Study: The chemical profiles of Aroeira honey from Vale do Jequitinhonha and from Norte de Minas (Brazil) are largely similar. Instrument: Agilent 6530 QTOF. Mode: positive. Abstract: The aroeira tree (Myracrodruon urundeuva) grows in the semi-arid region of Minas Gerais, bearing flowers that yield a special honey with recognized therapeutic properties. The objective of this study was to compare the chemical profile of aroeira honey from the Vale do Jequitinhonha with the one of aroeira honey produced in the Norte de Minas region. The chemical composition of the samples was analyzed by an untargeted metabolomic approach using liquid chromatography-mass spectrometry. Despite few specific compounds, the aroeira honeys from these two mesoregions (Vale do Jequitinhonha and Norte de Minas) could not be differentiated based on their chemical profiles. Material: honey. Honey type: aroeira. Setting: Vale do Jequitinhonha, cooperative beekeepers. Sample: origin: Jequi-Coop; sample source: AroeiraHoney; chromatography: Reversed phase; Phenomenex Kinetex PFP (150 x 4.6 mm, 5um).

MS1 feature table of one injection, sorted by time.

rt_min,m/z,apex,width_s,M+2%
7.28,108.045,1.2e3,6,-
7.29,192.103,2.2e3,7,-
7.29,377.172,1.1e3,5,-
7.30,395.181,3.0e3,4,-
7.30,132.045,1.6e3,4,-
7.30,116.931,1.6e3,17,-
7.31,208.134,1.5e3,4,-
7.31,492.148,1.1e3,4,-
7.31,191.119,4.9e3,4,-
7.31,292.119,2.2e3,19,-
7.32,186.149,4.4e3,33,-
7.32,101.039,2.7e3,4,-
7.32,109.046,1.8e3,5,-
7.32,218.118,1.8e3,4,-
7.32,166.960,1.3e3,23,-
7.32,132.103,1.2e3,4,-
7.33,167.050,2.9e3,6,-
7.33,111.060,2.0e3,5,-
7.33,236.128,1.7e3,4,-
7.33,123.059,1.7e3,5,-
7.33,138.965,1.4e3,45,-
7.33,228.042,1.1e3,4,-
7.34,124.076,3.7e3,4,-
7.34,176.071,2.2e3,18,-
7.34,333.106,1.7e3,19,-
7.34,135.044,1.3e3,6,-
7.35,190.087,3.7e3,35,-
7.35,105.034,1.4e3,8,-
7.36,351.076,1.1e3,6,-
7.36,240.944,2.3e3,4,-
7.37,467.203,1.4e3,5,-
7.38,134.943,1.3e3,4,-
7.38,509.179,1.2e3,3,-
7.38,141.003,1.1e3,12,-
7.39,128.144,3.4e3,27,-
7.39,145.075,2.6e3,3,-
7.39,258.172,2.1e3,10,-
7.40,308.113,2.0e3,4,-
7.40,943.990,1.3e3,10,-
7.41,265.024,1.7e3,16,-
7.41,334.140,1.6e3,4,-
7.41,305.115,1.4e3,5,-
7.42,380.135,4.5e3,12,-
7.42,244.941,1.7e3,5,-
7.42,185.111,1.5e3,19,-
7.42,167.035,1.3e3,13,-
7.42,126.968,1.3e3,31,-
7.42,309.098,1.2e3,6,-
7.42,303.145,1.2e3,15,-
7.42,111.012,1.1e3,5,-
7.43,321.145,1.8e3,4,-
7.43,350.124,1.2e3,12,-
7.44,141.959,1.2e3,15,-
7.45,315.158,1.9e3,8,-
7.45,417.166,1.8e3,5,-
7.45,122.968,1.7e3,25,-
7.45,222.114,1.6e3,7,-
7.45,131.068,1.5e3,10,-
7.45,279.160,1.5e3,15,-
7.45,102.128,1.4e3,9,-
7.45,303.142,1.4e3,4,-
7.45,398.181,1.3e3,6,-
7.45,273.185,1.2e3,4,-
7.45,120.906,1.2e3,4,-
7.46,149.059,3.7e3,14,-
7.46,154.050,2.3e3,5,-
7.46,133.064,1.6e3,13,-
7.46,227.123,1.4e3,4,-
7.46,130.086,1.2e3,11,-
7.46,119.072,1.2e3,4,-
7.47,161.061,1.9e3,26,-
7.47,319.167,1.7e3,3,-
7.47,329.172,2.3e3,13,-
7.48,393.298,1.7e3,11,-
7.50,322.129,2.8e3,5,-
7.50,365.106,1.2e3,25,-
7.51,127.074,1.3e3,37,-
7.52,300.180,3.1e3,4,-
7.52,359.153,1.6e3,5,-
7.52,337.091,1.4e3,6,-
7.52,289.118,1.6e3,5,-
7.52,317.114,1.5e3,6,-
7.52,207.033,1.1e3,22,-
7.53,111.046,1.3e3,11,-
7.54,308.113,5.1e3,4,-
7.54,220.135,2.8e3,5,-
7.55,220.132,3.3e3,4,-
7.55,382.148,1.4e3,32,-
7.55,413.106,1.1e3,14,-
7.56,445.801,1.2e3,10,-
7.57,110.975,2.6e3,50,-
7.57,545.129,1.5e3,3,-
7.57,158.996,1.3e3,10,-
7.57,441.803,1.3e3,28,-
7.57,143.033,1.1e3,4,-
7.58,137.060,3.5e3,5,-
7.58,310.094,3.0e3,14,-
7.58,165.055,2.6e3,5,-
7.58,244.941,2.0e3,4,-
7.58,327.106,1.9e3,3,-
7.58,176.071,1.8e3,8,-
7.58,281.103,1.8e3,6,-
7.58,383.073,1.3e3,4,-
7.58,581.095,1.2e3,4,-
7.58,311.138,1.1e3,8,-
7.58,502.194,2.6e3,8,-
7.58,414.271,1.3e3,16,-
7.58,140.985,1.1e3,9,-
7.59,315.156,1.3e3,12,-
7.59,542.186,1.2e3,4,-
7.59,116.070,1.1e3,8,-
7.60,136.075,4.5e3,3,-
7.60,350.124,1.9e3,6,-
7.60,353.304,1.3e3,16,-
7.60,126.948,1.1e3,19,-
7.61,170.997,1.5e3,25,-
7.61,164.070,1.3e3,4,-
7.61,123.099,1.1e3,15,-
7.63,202.087,1.8e3,3,-
7.63,492.149,1.1e3,5,-
7.64,323.205,1.5e3,3,-
7.65,291.136,4.4e3,4,-
7.66,398.181,4.8e3,4,-
7.66,281.139,1.7e3,8,-
7.67,323.073,1.5e3,4,-
7.68,127.039,2.0e3,31,-
7.68,295.138,1.8e3,9,-
7.69,131.930,4.1e3,128,-
7.69,524.260,1.3e3,5,-
7.69,353.135,1.1e3,7,-
7.69,312.144,4.1e3,12,-
7.69,196.097,2.7e3,10,-
7.69,234.146,1.4e3,5,-
7.69,120.908,1.1e3,3,-
7.69,138.092,1.1e3,6,-
7.70,381.143,4.1e3,22,-
7.70,334.130,2.0e3,7,-
7.70,281.135,1.7e3,5,-
7.70,365.107,1.4e3,8,-
7.71,389.179,2.4e3,5,-
7.71,320.115,1.7e3,6,-
7.71,233.132,1.2e3,4,-
7.71,216.982,1.1e3,7,-
7.72,215.120,1.6e3,3,-
7.72,449.163,1.4e3,5,-
7.73,275.106,2.1e3,5,-
7.73,305.114,1.7e3,3,-
7.73,310.096,1.2e3,9,-
7.74,238.144,2.5e3,5,-
7.74,239.147,1.4e3,7,-
7.74,315.152,1.1e3,3,-
7.74,128.951,3.3e3,112,-
7.74,402.115,1.9e3,7,-
7.74,244.942,1.9e3,14,-
7.74,208.097,1.8e3,12,-
7.74,461.158,1.3e3,4,-
7.75,153.139,3.0e3,33,-
7.75,266.140,2.2e3,4,-
7.77,116.976,3.4e3,75,-
7.77,124.039,1.2e3,7,-
7.77,353.300,1.1e3,9,-
7.78,146.060,3.5e3,4,-
7.78,323.132,1.9e3,11,-
7.78,376.081,1.6e3,5,-
7.78,165.056,1.5e3,6,-
7.78,308.113,1.2e3,5,-
7.79,320.186,2.3e3,5,-
7.79,201.104,1.5e3,5,-
7.79,167.035,1.2e3,18,-
7.79,299.102,1.3e3,5,-
7.79,320.127,1.1e3,2,-
7.80,100.956,2.2e3,74,-
7.80,367.145,2.0e3,6,-
7.80,368.102,1.5e3,8,-
7.80,216.123,1.2e3,26,-
7.81,247.108,3.4e3,5,-
7.81,262.135,2.5e3,11,-
7.82,188.107,1.2e3,4,-
7.83,186.149,1.9e3,27,-
7.83,217.103,1.3e3,6,-
7.83,194.118,1.2e3,9,-
7.84,257.092,2.2e3,4,-
7.84,315.154,1.2e3,6,-
7.85,289.091,1.5e3,4,-
7.85,363.119,1.5e3,26,-
7.85,105.034,1.1e3,6,-
7.85,338.144,2.1e3,21,-
7.85,175.087,1.8e3,9,-
7.85,441.059,1.2e3,3,-
7.86,290.158,1.3e3,5,-
7.87,289.095,1.4e3,4,-
7.87,216.979,1.2e3,20,-
7.87,134.943,1.1e3,10,-
7.88,414.269,1.5e3,27,-
7.88,123.117,1.3e3,19,-
7.88,244.100,1.1e3,5,-
7.89,231.120,2.3e3,19,-
7.90,140.957,1.2e3,19,-
7.91,275.111,2.3e3,12,-
7.91,116.071,1.2e3,5,-
7.92,146.061,3.1e3,3,-
7.93,225.110,1.8e3,15,-
7.93,123.044,1.5e3,4,-
7.93,380.172,1.1e3,6,-
7.95,387.164,2.9e3,5,-
7.95,479.167,2.5e3,4,-
7.95,391.206,1.9e3,11,-
7.95,152.079,1.6e3,5,-
7.95,104.057,1.4e3,3,-
7.95,429.170,1.1e3,5,-
7.96,120.057,5.1e3,5,-
7.96,371.168,3.6e3,3,-
7.96,218.078,3.0e3,4,-
7.96,524.261,2.1e3,4,-
7.96,279.158,1.5e3,19,-
7.96,379.186,1.2e3,3,-
7.96,289.118,1.1e3,6,-
7.96,234.044,4.9e3,4,-
7.96,359.123,4.1e3,5,-
7.96,119.049,3.5e3,5,-
7.96,349.138,3.5e3,5,-
7.96,117.058,3.1e3,4,-
7.96,138.097,2.1e3,3,-
7.96,122.035,1.5e3,5,-
7.96,376.080,1.2e3,8,-
7.96,147.043,1.1e3,4,-
7.97,149.059,3.0e3,10,-
7.97,134.097,1.8e3,5,-
7.97,521.179,1.6e3,4,-
7.97,285.994,1.6e3,4,-
7.97,280.051,1.4e3,4,-
7.97,499.191,1.3e3,11,-
7.97,123.047,1.2e3,7,-
7.97,229.099,1.2e3,8,-
7.97,332.021,1.1e3,4,-
7.98,501.158,2.1e3,4,-
7.98,265.024,1.4e3,26,-
7.98,280.047,1.3e3,4,-
7.98,350.134,1.1e3,11,-
7.99,135.043,1.8e3,6,-
8.00,323.160,5.0e3,5,-
8.00,310.127,3.0e3,7,-
8.00,305.149,2.2e3,6,-
8.00,244.097,1.3e3,14,-
8.00,185.109,1.2e3,4,-
8.00,333.141,1.2e3,4,-
8.01,310.130,2.9e3,7,-
8.01,324.160,1.2e3,2,-
8.01,314.161,1.7e3,11,-
8.01,152.980,1.4e3,5,-
8.02,349.140,4.5e3,9,-
8.03,296.149,2.3e3,12,-
8.03,327.106,1.4e3,3,-
8.03,438.224,1.1e3,4,-
8.03,302.194,1.1e3,4,-
8.04,228.102,1.8e3,3,-
8.04,463.174,1.2e3,6,-
8.05,309.098,4.6e3,8,-
8.05,529.202,4.1e3,12,-
8.05,351.082,1.7e3,16,-
8.05,279.161,1.3e3,8,-
8.06,387.160,1.2e3,8,-
8.06,387.118,1.1e3,8,-
8.06,289.090,1.6e3,10,-
8.06,297.237,1.3e3,4,-
8.06,191.002,1.2e3,6,-
8.07,114.091,3.5e3,14,-
8.07,295.125,3.0e3,3,-
8.07,258.076,2.9e3,4,-
8.07,383.074,1.4e3,8,-
8.07,323.111,1.3e3,4,-
8.07,208.099,1.2e3,4,-
8.08,105.034,1.4e3,12,-
8.08,126.968,1.2e3,15,-
8.08,278.104,1.2e3,5,-
8.09,133.064,1.9e3,4,-
8.09,238.108,1.6e3,6,-
8.10,132.081,4.2e3,4,-
8.10,178.086,3.7e3,4,-
8.10,323.073,1.4e3,7,-
8.10,236.129,1.3e3,4,-
8.10,336.216,1.1e3,2,-
8.11,227.124,2.7e3,5,-
8.11,315.155,1.5e3,12,-
8.11,329.174,1.3e3,6,-
8.12,245.099,5.0e3,14,-
8.12,242.091,3.0e3,3,-
8.12,104.050,1.6e3,3,-
8.12,365.104,1.1e3,8,-
8.12,393.222,1.1e3,9,-
8.13,223.060,1.3e3,6,-
8.13,233.131,1.3e3,5,-
8.13,321.146,1.2e3,6,-
8.13,259.106,1.1e3,4,-
8.14,331.129,4.3e3,4,-
8.14,107.049,2.0e3,4,-
8.14,220.098,1.1e3,4,-
8.15,105.070,4.0e3,6,-
8.15,204.065,1.7e3,4,-
8.15,113.060,1.1e3,11,-
8.16,135.080,3.8e3,5,-
8.16,266.139,3.5e3,4,-
8.16,320.185,2.7e3,5,-
8.16,310.130,1.9e3,4,-
8.16,356.135,1.3e3,6,-
8.17,257.093,4.3e3,5,-
8.17,150.129,2.0e3,6,-
8.17,149.057,1.7e3,6,-
8.17,265.023,1.7e3,15,-
8.17,485.214,1.4e3,16,-
8.17,116.930,1.3e3,4,-
8.17,530.206,1.1e3,6,-
8.17,165.054,2.1e3,7,-
8.17,315.157,1.7e3,20,-
8.17,122.054,1.2e3,15,-
8.17,145.084,1.1e3,4,-
8.18,100.932,1.8e3,54,-
8.18,217.107,1.2e3,3,-
8.19,455.152,1.7e3,4,-
8.19,382.149,1.2e3,30,-
8.20,323.111,1.4e3,5,-
8.20,565.272,1.2e3,4,-
8.20,317.118,1.1e3,4,-
8.21,148.075,3.2e3,4,-
8.21,334.105,1.1e3,9,-
8.22,451.171,3.7e3,4,-
8.22,167.108,1.1e3,8,-
8.23,347.124,2.9e3,5,-
8.23,129.102,1.7e3,47,-
8.23,122.968,1.4e3,21,-
8.23,123.098,1.3e3,14,-
8.23,225.110,2.9e3,10,-
8.23,158.060,1.7e3,6,-
8.23,133.063,1.2e3,5,-
8.24,205.096,1.2e3,10,-
8.25,332.116,2.4e3,6,-
8.25,107.085,1.4e3,3,-
8.25,259.078,1.2e3,4,-
8.25,179.070,1.2e3,8,-
8.26,321.144,4.9e3,9,-
8.26,303.136,3.9e3,8,-
8.26,162.056,1.8e3,5,-
8.26,156.079,1.6e3,8,-
8.26,411.115,1.4e3,4,-
8.26,324.107,1.3e3,5,-
8.26,124.039,1.1e3,14,-
8.27,218.065,2.0e3,8,-
8.27,238.099,1.8e3,5,-
8.27,165.063,1.7e3,5,-
8.27,198.090,1.2e3,6,-
8.27,258.113,1.1e3,12,-
8.28,211.086,3.0e3,4,-
8.28,276.123,2.6e3,9,-
8.28,153.055,1.6e3,3,-
8.28,128.048,1.1e3,6,-
8.28,146.060,4.5e3,5,-
8.28,135.044,2.2e3,6,-
8.28,290.113,2.0e3,3,-
8.28,294.134,1.6e3,4,-
8.28,158.096,1.1e3,5,-
8.29,398.181,2.2e3,12,-
8.30,183.099,1.1e3,3,-
8.32,329.114,2.3e3,8,-
8.32,410.137,1.5e3,3,-
8.32,138.964,1.3e3,30,-
8.32,249.124,1.3e3,7,-
8.32,194.118,1.2e3,6,-
8.32,140.955,1.1e3,8,-
8.32,140.985,1.1e3,36,-
8.33,152.981,1.9e3,4,-
8.33,132.081,1.4e3,10,-
8.33,108.080,1.4e3,14,-
8.33,201.123,1.2e3,9,-
8.33,174.076,1.8e3,11,-
8.34,360.105,2.4e3,14,-
8.34,391.288,1.4e3,7,-
8.34,287.109,1.3e3,15,-
8.34,277.120,1.2e3,6,-
8.34,154.975,1.1e3,7,-
8.36,185.108,2.0e3,8,-
8.36,351.089,1.3e3,6,-
8.36,133.065,1.3e3,5,-
8.36,116.930,1.2e3,21,-
8.36,272.185,1.1e3,6,-
8.36,365.104,1.1e3,6,-
8.37,232.133,4.3e3,16,-
8.37,259.080,1.2e3,7,-
8.38,304.129,3.8e3,4,-
8.38,463.171,3.1e3,7,-
8.38,274.106,1.7e3,5,-
8.38,376.101,1.3e3,3,-
8.39,267.119,1.9e3,4,-
8.39,112.955,1.8e3,84,-
8.39,149.057,1.8e3,5,-
8.39,405.163,1.5e3,6,-
8.39,307.155,1.3e3,3,-
8.39,327.134,1.3e3,6,-
8.39,320.128,1.1e3,2,-
8.40,303.139,1.5e3,4,-
8.40,162.113,1.2e3,11,-
